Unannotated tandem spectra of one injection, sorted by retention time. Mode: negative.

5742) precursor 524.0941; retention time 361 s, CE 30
56.9702;5  61.9885;100  391.2352;54  392.2355;15  469.2117;6

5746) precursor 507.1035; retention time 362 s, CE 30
329.0007;6  347.0101;4  461.0985;100  462.0995;16  479.1081;2

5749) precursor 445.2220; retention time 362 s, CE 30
59.3925;100  60.3408;100  65.5186;99  115.5898;99  122.8488;90  140.3248;98  406.5197;99

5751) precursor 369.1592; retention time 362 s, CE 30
59.0139;7  168.9893;28  218.9853;4  275.0954;4  323.1545;7  323.3325;100  324.3387;6

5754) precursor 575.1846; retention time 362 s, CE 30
62.8870;14  64.0274;16  173.0457;72  209.0788;15  274.8807;100  275.2292;17  388.9700;64  575.1882;27

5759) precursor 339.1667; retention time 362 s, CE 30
275.1498;31  293.1619;100

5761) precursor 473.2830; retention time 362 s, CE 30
61.9885;1  473.2831;100

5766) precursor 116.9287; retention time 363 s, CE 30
99.9260;2  116.9288;100

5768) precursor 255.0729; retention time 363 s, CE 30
74.5240;93  76.4174;100  117.4348;85  161.7685;87

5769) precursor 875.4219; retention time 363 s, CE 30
116.9287;4  473.2832;100  474.2849;8

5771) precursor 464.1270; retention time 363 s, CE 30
61.9885;100  405.2318;3

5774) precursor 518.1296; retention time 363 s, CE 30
166.8816;61  347.0128;83  348.0136;100  349.0094;90  439.5027;69  474.5008;68  505.6928;72

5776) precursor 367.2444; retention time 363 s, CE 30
50.0942;14  118.3074;15  367.2390;100

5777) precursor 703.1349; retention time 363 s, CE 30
84.0551;46  177.0636;48  253.2190;83  255.2336;100  281.2507;69  282.2542;65  397.0474;76  433.8932;48  437.0601;96  457.0709;56  477.0688;86

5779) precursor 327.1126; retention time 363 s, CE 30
52.6602;100  61.7926;100  63.9849;95  116.3500;88  202.8901;93

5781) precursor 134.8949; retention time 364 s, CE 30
134.0472;1  134.8661;5  134.8950;100  134.9160;1  134.9219;1  134.9392;1

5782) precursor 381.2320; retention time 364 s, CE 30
96.9603;3  381.2326;100

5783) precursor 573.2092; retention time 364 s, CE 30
147.9428;4  164.2087;3  305.0840;4  368.0479;5  375.7027;3  406.2740;3  573.2079;100

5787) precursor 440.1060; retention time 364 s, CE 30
135.9771;32  269.0352;100  270.0355;32

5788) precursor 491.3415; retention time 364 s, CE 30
77.9112;2  80.0391;2  142.0551;2  154.9528;2  209.0328;2  433.2641;100  434.2674;17

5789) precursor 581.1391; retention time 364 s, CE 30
116.9288;100  510.1464;78

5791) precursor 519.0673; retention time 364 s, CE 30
116.9289;100  217.0902;14  341.0724;24  347.0150;25  348.0125;31  349.0098;65  350.0077;16  383.1212;19  408.1256;17  446.4075;14

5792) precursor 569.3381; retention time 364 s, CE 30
128.9504;3  391.2353;100  392.2365;13  523.3345;6

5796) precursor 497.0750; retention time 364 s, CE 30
61.9886;2  94.9813;5  100.9340;3  274.8817;5  329.0026;4  346.9225;2  347.0119;6  436.4371;2  461.0135;3  461.0987;100  462.1013;16

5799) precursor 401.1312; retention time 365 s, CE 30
251.0238;5  269.0343;100  270.0341;6

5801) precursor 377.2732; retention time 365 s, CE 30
55.5996;94  57.0763;100  60.1213;86  62.6853;100  137.6479;92  163.8994;87

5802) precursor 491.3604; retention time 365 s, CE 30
316.3944;2  433.2638;100  434.2664;10

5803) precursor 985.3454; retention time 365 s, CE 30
109.0298;27  135.0456;10  161.0243;7  175.0768;14  177.0922;31  219.1039;5  227.0433;5  227.0718;100  228.0750;5  241.0503;19  267.0664;4  269.0820;13  307.0991;9  337.1082;27  359.0928;60  379.1180;11  387.1599;9  405.1728;5  427.1198;6  437.1406;10  451.1192;7  455.1523;5  469.1286;26  497.1995;10  515.2080;6  569.1591;7  679.1996;7  789.2350;5

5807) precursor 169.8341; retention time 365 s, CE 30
125.0248;18  132.8676;38  134.8656;100  169.8345;36

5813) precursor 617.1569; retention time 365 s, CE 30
145.9246;85  182.9867;91  211.3947;85  218.1677;100

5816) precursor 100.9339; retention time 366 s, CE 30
73.0296;1  100.9339;100

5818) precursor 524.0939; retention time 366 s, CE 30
61.9885;100  388.8177;4  391.2346;62  392.2387;18  469.2143;6  504.9948;4

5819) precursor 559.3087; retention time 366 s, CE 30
62.0511;100  156.6196;80  451.8771;99

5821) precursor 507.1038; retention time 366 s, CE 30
329.0015;5  347.0106;4  461.0986;100  462.0998;16

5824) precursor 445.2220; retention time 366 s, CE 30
60.1018;74  63.2350;81  66.4800;74  106.7294;79  195.6357;79  361.1523;100

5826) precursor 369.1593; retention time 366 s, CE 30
59.0140;8  116.9290;5  118.9922;4  123.1077;4  168.9896;24  192.8313;4  323.1512;8  323.3322;100  324.3374;5

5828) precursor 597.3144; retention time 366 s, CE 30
116.9288;24  167.0934;11  187.2067;12  551.3076;100  552.3126;25

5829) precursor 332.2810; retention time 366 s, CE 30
68.0212;86  70.0574;100

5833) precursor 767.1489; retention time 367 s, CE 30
120.9526;22  279.2343;22  283.2645;74  303.2331;100  304.2366;24  353.3431;80  421.0426;27  441.0567;35  461.0642;31  503.0578;48  521.0781;46  541.0883;48  599.0419;86  713.1329;50

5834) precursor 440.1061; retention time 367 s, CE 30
51.9350;97  77.9996;97  98.2817;100  122.7036;93  139.7008;98

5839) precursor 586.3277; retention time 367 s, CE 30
61.9886;100  108.1216;11  303.6752;10  350.0404;10  419.0514;55  461.0976;27  482.7844;11

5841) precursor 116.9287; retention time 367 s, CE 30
99.9259;2  116.9288;100

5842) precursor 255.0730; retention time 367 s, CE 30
75.2384;89  105.9960;80  153.4204;91  153.4364;100

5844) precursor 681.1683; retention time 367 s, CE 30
311.2599;90  444.2831;97  474.1129;91  495.1200;100  553.9543;83

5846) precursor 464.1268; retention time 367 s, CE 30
61.9885;100  405.2333;4

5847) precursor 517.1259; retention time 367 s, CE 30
78.7249;18  171.2410;21  338.5515;20  347.0133;100  514.7903;20

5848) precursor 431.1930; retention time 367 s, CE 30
115.0679;5  162.9166;11  177.9044;5  178.9124;26  180.8573;5  314.8684;5  341.0731;8  413.1849;12  431.1935;100

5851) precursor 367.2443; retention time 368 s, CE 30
61.9887;99  177.0233;100  222.8910;89  260.9800;96

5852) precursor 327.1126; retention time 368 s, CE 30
57.5158;90  60.4982;99  136.7316;88  147.4482;97  167.0209;100  195.6018;93

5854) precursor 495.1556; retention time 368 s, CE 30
79.9575;100  80.9655;37  436.2647;15  495.1548;92

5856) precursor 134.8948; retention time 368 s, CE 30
134.0478;1  134.8661;5  134.8949;100  134.9157;1  134.9221;1  134.9398;1

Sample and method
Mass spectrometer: Thermo Orbitrap Exploris 120
Preparation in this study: Milk culture extracted with methanol and methyl tert-butyl ether, filtered 0.22 um; reversed-phase UHPLC (HSS T3) on Orbitrap, full scan m/z 70-1050, positive and negative ESI; Compound Discoverer.
Strain: isolate D73
Material: sterilized milk culture
Method: negative ion mode
Treatment: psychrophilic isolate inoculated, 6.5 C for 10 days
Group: psychrophile
Data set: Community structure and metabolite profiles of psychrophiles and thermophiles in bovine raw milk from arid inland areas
